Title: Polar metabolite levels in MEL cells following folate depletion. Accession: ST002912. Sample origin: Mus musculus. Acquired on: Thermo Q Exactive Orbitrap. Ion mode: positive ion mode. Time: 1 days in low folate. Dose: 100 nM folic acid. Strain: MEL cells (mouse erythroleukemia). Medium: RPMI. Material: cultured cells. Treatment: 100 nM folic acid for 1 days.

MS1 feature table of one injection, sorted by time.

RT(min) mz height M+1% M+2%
10.41 214.969 8.0e4 - -
10.41 247.166 7.2e4 - -
10.41 814.329 7.0e4 - -
10.41 185.165 6.8e4 - -
10.41 388.181 5.7e4 - -
10.43 282.035 1.9e5 - -
10.43 258.662 1.4e5 - -
10.43 407.096 7.8e4 - -
10.45 346.047 1.0e5 - -
10.45 256.175 7.9e4 - -
10.45 358.233 6.4e4 - -
10.45 248.031 5.7e4 - -
10.49 276.119 4.5e5 16 -
10.49 513.977 1.5e5 25 10
10.49 365.114 1.3e5 - -
10.49 241.154 9.8e4 - -
10.49 493.108 8.6e4 - -
10.49 568.184 7.7e4 - -
10.49 153.051 6.6e4 - -
10.49 814.238 5.9e4 - -
10.51 262.151 8.1e4 - -
10.53 492.008 2.4e5 12 -
10.53 210.061 2.2e5 - -
10.53 204.134 1.3e5 - -
10.53 297.084 1.2e5 - -
10.53 475.214 8.8e4 - -
10.53 129.139 8.2e4 - -
10.53 234.077 7.6e4 - -
10.53 298.078 7.4e4 - -
10.53 387.094 6.5e4 - -
10.53 251.034 6.5e4 - -
10.53 275.171 6.0e4 - -
10.53 708.255 5.7e4 - -
10.55 347.167 8.1e4 - -
10.57 137.046 2.6e5 - -
10.57 231.026 1.6e5 - -
10.57 245.038 1.4e5 - -
10.57 251.041 1.3e5 - -
10.57 156.987 8.5e4 - -
10.57 234.144 8.2e4 - -
